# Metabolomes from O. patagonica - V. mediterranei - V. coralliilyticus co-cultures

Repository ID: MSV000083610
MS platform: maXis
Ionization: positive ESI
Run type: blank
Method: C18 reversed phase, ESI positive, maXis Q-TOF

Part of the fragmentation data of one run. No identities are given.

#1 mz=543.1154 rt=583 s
148.0940   93
175.0212   71
191.0082   59
226.0637   48
269.2455   95
276.1633   135
290.2440   62
311.1429   50
327.0075   40
329.9745   105
379.1013   61
420.0325   52
431.2154   65
465.6849   67
499.2833   44
500.9809   72
541.1204   999
541.3410   46

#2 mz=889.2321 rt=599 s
149.0461   215
167.0539   189
221.0836   402
225.0431   386
239.0955   451
281.0516   347
285.0099   205
299.0633   414
341.0190   337
342.0212   177
355.0692   999
356.0745   306
357.0697   168
359.0302   538
361.0260   157
415.0321   183
429.0866   512
430.0897   360

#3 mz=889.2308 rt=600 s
149.0469   369
167.0538   285
221.0850   348
239.0922   438
281.0522   338
285.0135   240
299.0645   685
341.0154   736
342.0154   240
355.0721   999
356.0743   330
359.0289   710
360.0352   249
415.0330   281
416.0453   260
429.0877   577
430.0823   260
431.0879   245

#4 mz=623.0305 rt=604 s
331.9472   89
352.9417   48
353.9427   69
379.1744   59
393.9622   155
413.9689   115
415.9657   94
455.9846   123
457.9623   64
475.9288   55
475.9838   119
477.9793   304
539.9191   66
539.9971   708
541.0065   77
558.0098   302
621.4207   50
623.0235   999

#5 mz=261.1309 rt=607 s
116.9719   74
128.9856   69
154.9471   51
160.0941   58
175.9976   45
179.9463   83
183.0977   62
184.0974   47
210.8913   51
215.8817   55
216.1415   89
226.8866   62
228.8993   221
231.9014   46
246.9104   48
261.1311   999

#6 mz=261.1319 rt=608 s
132.9928   90
188.0165   36
202.8619   221
206.0140   86
218.1371   123
220.1346   59
228.9029   84
238.8824   64
261.1315   999

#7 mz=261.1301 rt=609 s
98.9649   130
120.9539   101
121.9565   77
133.9756   70
159.9167   85
173.0849   59
194.8870   66
202.1540   65
202.8746   59
208.0044   76
209.8352   60
215.0996   74
217.8953   59
220.8690   76
230.8829   92
233.8949   63
256.8916   96
261.1314   999

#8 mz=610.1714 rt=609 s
149.0443   325
221.0850   169
222.0924   160
225.0452   99
239.0959   550
267.0000   219
267.9972   95
268.9854   108
281.0508   202
285.0087   264
286.0091   123
299.0569   221
301.0567   92
355.0695   999
356.0746   202
357.0628   179
400.9796   176
418.9918   165

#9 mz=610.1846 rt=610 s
149.0465   171
167.0557   390
221.0861   346
239.0944   545
240.0965   111
267.0010   330
281.0512   281
282.0546   100
285.0104   494
286.0096   181
299.0611   419
300.0700   94
344.9787   88
355.0717   999
356.0731   401
357.0665   225
400.9844   270
419.0042   154

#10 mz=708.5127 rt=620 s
253.0930   163
303.9908   163
359.2271   176
365.0366   205
439.2019   158
495.2850   999
551.2606   201
551.3492   905
552.3224   236
607.4058   693
607.4567   154
608.3687   189
608.4091   599
609.3813   203
630.0325   163
663.4584   477
664.4626   357
708.5212   152

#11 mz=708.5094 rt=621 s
173.0794   66
213.1260   67
439.1952   180
495.2649   999
496.2606   214
497.2521   72
551.2238   77
551.2524   74
551.3237   916
552.3356   392
607.3849   758
608.3947   366
609.3944   126
621.4266   70
663.4502   510
664.1821   76
664.4656   323
665.4442   99

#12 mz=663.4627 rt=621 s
158.9651   124
226.9592   116
249.1837   128
292.2247   132
383.1630   244
405.4613   124
439.2031   787
439.2881   142
440.1950   171
478.1404   158
495.2627   999
496.2653   312
497.2733   174
547.0699   142
551.3257   714
552.3381   311
571.3567   118
607.3896   444

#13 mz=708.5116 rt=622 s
383.1739   43
394.9892   44
439.2010   229
440.2045   83
495.2747   738
496.2717   425
497.2771   52
551.2292   71
551.3278   999
552.3384   407
553.3237   122
607.3856   617
607.5252   40
608.3860   277
609.3737   44
609.4112   39
663.4594   327
664.4461   187

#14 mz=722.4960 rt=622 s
495.2680   148
496.2657   93
551.3317   197
552.3469   42
607.3847   68
608.3989   45
609.4012   41
663.4656   56
664.4550   46
685.3436   43
685.4342   999
686.4285   73

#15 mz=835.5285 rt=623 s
173.0787   999
175.0292   131
181.9527   143
223.0792   156
227.0259   141
267.0096   150
281.0550   287
300.0649   150
355.0644   163
452.3299   156
480.2061   154
503.2891   167
550.9957   188
605.0557   152
685.4164   300
755.3585   141
765.5342   184
769.8846   175

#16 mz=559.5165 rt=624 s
115.9628   711
132.9796   765
133.9780   711
158.9617   881
163.0103   999
193.0851   657
220.9572   990
226.9536   962
286.9926   792
355.9922   639
410.9483   810
431.2019   423
458.2631   369
475.1756   513
505.1038   702
519.0178   549
520.2784   747
556.2552   558

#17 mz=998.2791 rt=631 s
223.0605   115
225.0413   128
281.0529   220
285.0095   237
299.0616   494
341.0202   193
342.0151   203
355.0674   999
356.0728   536
357.0587   279
359.0287   311
360.0306   162
371.0955   551
372.0999   267
373.1136   172
429.0868   403
430.0829   146
445.1183   213

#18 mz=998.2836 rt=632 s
221.0813   104
223.0607   178
281.0505   178
285.0129   227
297.0805   174
299.0630   283
300.0552   173
341.0194   195
355.0697   999
356.0717   400
357.0673   295
359.0277   307
360.0238   144
371.0962   521
373.0905   172
429.0944   380
431.0940   104
445.1210   231

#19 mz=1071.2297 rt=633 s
467.0994   178
507.0437   180
507.0970   209
509.0889   195
541.1146   999
542.1179   991
543.1240   352
544.1346   223
581.1166   182
615.1336   209
616.1479   438
727.0497   174
859.0652   168
1003.2388   678
1004.2295   428
1005.2233   469
1006.2429   369
1010.2115   170

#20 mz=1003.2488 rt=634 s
224.0692   76
281.0579   102
290.9670   71
299.0639   112
355.0736   369
356.0611   76
357.0540   77
359.0240   70
371.0971   97
372.0951   114
373.0912   91
429.0846   109
430.0881   111
431.0970   62
446.1233   81
505.1134   59
645.9455   84
1003.2401   999

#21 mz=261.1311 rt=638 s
107.0853   111
115.9652   118
132.9852   96
136.0793   75
189.0918   98
228.8710   97
233.8934   90
241.0652   89
261.1342   999

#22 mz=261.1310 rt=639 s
98.9593   125
174.0653   74
177.0733   111
183.0893   64
204.8527   47
210.8898   64
261.1347   999

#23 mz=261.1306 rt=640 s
132.9881   640
210.8463   620
242.1255   460
259.1794   999

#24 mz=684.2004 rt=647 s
149.0448   212
167.0529   228
207.0341   202
221.0862   247
225.0428   458
239.0938   375
267.0008   282
285.0105   271
299.0605   297
341.0165   541
342.0184   301
355.0684   929
359.0296   999
360.0287   234
400.9833   190
418.9979   209
429.0941   615
431.0840   289

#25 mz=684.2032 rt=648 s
147.0661   188
149.0470   270
167.0564   252
207.0309   243
221.0867   320
225.0464   643
239.0968   403
266.9948   221
281.0514   240
285.0106   292
299.0583   340
341.0198   681
343.0181   204
355.0705   599
356.0730   245
359.0310   999
361.0259   247
429.0879   361

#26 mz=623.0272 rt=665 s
150.9860   166
158.9601   197
208.9568   187
224.9794   187
243.1649   222
289.9422   214
329.9594   168
331.9453   251
393.9654   291
455.9854   247
475.9945   208
477.9863   656
478.9783   345
540.0092   664
541.0233   179
558.0377   272
621.4238   301
623.0280   999

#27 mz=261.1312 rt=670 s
137.9756   110
143.9585   76
150.1098   96
151.1163   100
171.0007   217
188.1202   77
189.0653   94
189.0829   99
200.1212   110
261.1281   999

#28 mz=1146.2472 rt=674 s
467.1011   323
468.1100   190
507.0837   251
541.1220   999
542.1304   382
543.1252   573
581.1111   684
582.1093   289
583.1010   160
584.1034   172
615.1445   621
655.1337   230
689.1536   302
1077.2542   530
1077.3424   212
1078.2805   564
1079.2551   761
1080.2690   614

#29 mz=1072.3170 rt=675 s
167.0576   175
221.0824   191
223.0621   330
267.0015   304
281.0503   258
299.0655   315
355.0695   999
356.0728   532
357.0606   134
359.0313   311
371.0998   824
373.0930   223
415.0305   130
429.0887   609
430.0939   200
445.1176   336
447.1158   139
503.1144   214

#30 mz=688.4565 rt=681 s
148.0021   267
158.9384   113
204.9845   110
215.1177   104
260.8911   107
270.9838   126
278.9866   114
290.9681   108
311.0138   119
406.1986   999
415.2750   132
421.1555   104
433.1030   105
485.1109   145
622.3950   110
684.4788   110
686.4393   214
688.4481   316

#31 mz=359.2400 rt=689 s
133.9322   147
168.8703   155
193.9640   125
224.9734   79
290.9321   138
293.1374   51
301.1401   147
359.2369   999

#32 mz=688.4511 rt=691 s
156.9897   146
185.8922   173
231.0509   195
266.0185   127
335.0701   132
361.0913   145
406.2029   999
407.2023   170
408.2166   168
429.0536   130
483.0090   184
545.4764   130
551.3870   143
553.8445   162
621.0489   132
645.9845   175
686.4442   207
688.4595   414

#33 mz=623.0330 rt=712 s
158.9662   200
226.9492   308
253.0302   169
291.9557   154
292.9339   175
309.0081   171
351.9597   261
352.9637   194
393.9701   428
413.9766   200
415.9749   207
455.9976   291
476.0128   166
476.9829   156
477.9822   605
540.0033   999
558.0193   217
620.3641   169

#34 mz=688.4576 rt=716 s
158.9846   78
217.1006   75
218.9282   74
226.9616   87
319.0100   81
329.1619   91
339.1550   91
400.9965   85
406.1981   999
406.2533   103
407.1970   103
408.2134   77
412.8645   103
466.9628   76
621.0833   87
685.4420   130
686.4432   109
686.5522   107

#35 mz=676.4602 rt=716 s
133.0092   123
162.0209   144
164.0137   115
216.9140   102
217.0857   118
331.1846   120
340.9477   164
345.2365   113
346.2826   112
389.1250   139
398.2345   109
414.9601   104
420.2178   999
425.0248   115
450.0877   105
542.9307   115
589.3560   104
632.0686   118

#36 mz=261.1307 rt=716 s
163.9728   30
186.0975   107
192.0625   63
215.8871   61
261.1288   999

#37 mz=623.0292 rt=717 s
158.9654   445
169.0082   180
202.9878   256
216.1142   225
226.9542   194
232.9219   178
274.9339   264
288.9858   183
308.9421   178
319.2223   301
364.9858   235
393.9829   330
477.9960   429
478.9884   296
539.9987   505
558.0167   416
621.4041   183
623.0261   999

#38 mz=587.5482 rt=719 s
120.9892   225
174.0882   122
174.9899   147
175.0406   234
185.8787   184
189.0046   182
224.9748   124
226.9497   172
276.9542   201
282.0143   132
299.1129   225
380.9990   143
387.1103   122
434.2624   128
435.9867   130
450.2212   139
520.2563   217
587.5519   999

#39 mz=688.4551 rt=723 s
158.9663   133
217.1194   109
222.9875   113
226.9491   152
280.1582   101
283.1339   133
365.0114   109
384.9822   112
406.2028   999
407.2085   307
408.2054   262
447.1721   104
450.9902   109
454.9562   117
552.3516   102
613.8849   109
669.0181   108
688.4631   605

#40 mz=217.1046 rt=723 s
109.0727   63
151.0710   63
158.9700   61
159.0919   58
161.1107   74
188.1176   51
190.1349   103
199.1226   58
217.1026   999

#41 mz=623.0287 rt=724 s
107.9683   321
158.9629   257
173.9838   281
188.0066   558
207.9568   307
249.9736   301
307.1094   271
309.0658   301
331.9665   331
379.1850   344
393.9760   341
415.9716   291
416.9840   344
477.9932   999
540.0150   989
601.0149   274
621.4382   465
623.0309   912

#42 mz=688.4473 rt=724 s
140.9621   58
191.0246   70
345.9175   59
371.1101   63
406.1959   999
407.1960   238
407.2351   60
408.1995   94
431.2026   96
482.3019   63
492.9719   77
501.0381   56
553.3074   73
582.8719   57
629.4792   58
648.9711   62
686.4355   67
688.4576   340

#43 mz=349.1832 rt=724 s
169.0638   75
174.0506   48
187.0359   51
203.0260   58
214.1200   54
262.1279   53
283.1559   60
304.1750   42
304.8614   27
347.1674   54
349.1815   999

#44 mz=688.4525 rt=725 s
141.9801   126
207.9578   135
211.9568   115
249.9390   99
290.9070   106
294.0386   99
372.9656   111
391.3176   100
406.1971   999
407.1914   355
408.1960   198
416.9209   145
434.2275   263
621.4321   112
623.5090   126
686.1044   115
686.7742   117
688.4440   575

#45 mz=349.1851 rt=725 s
144.0032   31
220.1066   36
306.9749   25
347.1664   130
347.2052   27
349.1818   999

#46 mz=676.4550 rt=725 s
158.9663   229
162.0181   182
217.0986   95
231.9853   112
249.2189   101
348.1972   83
354.9748   117
373.8287   89
378.1511   83
411.0164   98
420.2163   980
421.2294   203
421.2845   128
494.3825   86
543.2678   135
609.0110   93
615.3793   89
676.4595   999

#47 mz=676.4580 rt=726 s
164.0168   68
176.0663   133
191.0312   77
206.8937   67
240.9648   67
256.9291   81
281.2021   77
318.8615   78
331.1084   117
420.1443   90
420.2158   999
421.2130   275
464.3691   110
477.9781   80
519.1845   66
559.3872   82
609.5056   72
616.3546   72

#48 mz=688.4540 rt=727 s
95.0885   37
281.0259   33
310.0615   32
406.2007   999
407.2087   244
408.1991   49
409.2021   31
432.2178   51
434.2393   57
543.1886   35
685.4426   31
688.4546   483

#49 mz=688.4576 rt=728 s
196.8661   44
304.9851   32
379.0002   37
406.1991   999
407.2029   438
408.2079   41
432.2216   89
688.4553   721

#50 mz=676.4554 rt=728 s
133.1027   34
148.0052   44
242.9354   34
243.0934   36
268.8302   37
310.9196   36
311.1148   39
337.2476   34
342.7733   46
379.1901   34
396.1797   38
398.2365   90
402.9777   34
420.2148   999
421.2202   209
422.2224   87
457.8627   54
676.4545   452

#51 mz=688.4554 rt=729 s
148.0041   35
362.2442   39
384.2223   46
406.1981   999
407.2063   244
408.1850   50
408.2058   51
432.2259   38
434.2299   44
688.4536   587

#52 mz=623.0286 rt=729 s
167.9372   134
290.9319   117
331.9593   127
351.9602   128
351.9860   121
391.9799   137
393.9674   286
414.9615   146
415.9624   106
455.9857   277
457.9893   157
475.9911   341
477.9890   473
540.0042   857
541.0247   115
558.0159   216
621.4134   171
623.0257   999

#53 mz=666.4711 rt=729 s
126.0315   42
148.0035   999
148.0609   55
149.0058   98
150.0021   51
258.2160   57
331.8008   44
366.1942   54
384.2179   896
385.2157   106
386.2180   104
406.1949   133
407.2029   247
408.1962   159
523.9824   44
529.8017   46
622.0422   96
663.4388   114

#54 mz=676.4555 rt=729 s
140.0365   60
158.9678   52
159.0071   67
162.0254   86
173.0820   47
225.9615   48
355.7775   45
387.7837   46
395.1059   47
396.2136   48
418.1956   79
418.2364   54
420.2153   999
420.2818   51
421.2189   76
422.2096   57
479.8866   44
676.4542   479

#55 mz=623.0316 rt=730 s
125.9929   108
290.9262   97
331.9532   133
333.9419   62
351.9611   74
393.9720   163
413.9724   80
415.9866   107
416.9484   74
455.9821   186
456.0344   65
457.0086   96
475.9872   149
477.9860   346
540.0085   735
541.0108   119
558.0247   292
623.0333   999

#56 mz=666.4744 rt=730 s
136.0608   159
147.1140   85
148.0049   999
158.9642   86
172.0280   94
226.9544   103
264.2030   83
346.1526   81
384.2175   588
385.2239   209
406.2015   248
407.1948   172
408.1980   184
423.1974   82
476.8389   90
558.4833   75
622.0316   424
663.4578   80

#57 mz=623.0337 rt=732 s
216.9197   73
226.9486   165
289.9514   79
331.9508   213
333.9493   70
351.9626   101
353.9550   78
373.9655   113
393.9709   146
395.9640   123
413.9868   142
455.9947   127
475.9926   115
477.9958   240
540.0080   999
558.0193   221
621.4180   70
623.0349   511

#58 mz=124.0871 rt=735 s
107.0721   165
122.0970   53
124.0850   999

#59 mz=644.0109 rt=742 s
151.9392   159
178.8758   126
181.0113   145
194.9464   163
225.8505   144
240.9030   174
249.8514   209
280.2545   128
299.7520   128
302.7862   126
302.8248   174
333.7466   151
356.0558   155
468.7256   126
486.5384   130
489.9742   128
578.0340   184
644.0159   999

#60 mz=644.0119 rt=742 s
126.0193   126
170.8705   104
187.8901   115
228.8771   100
234.8860   123
262.2476   114
286.9607   143
306.9430   154
325.9395   129
362.2228   132
396.9651   110
397.8716   152
517.8326   123
518.4924   145
519.4947   112
546.7092   145
589.6622   103
644.0139   999
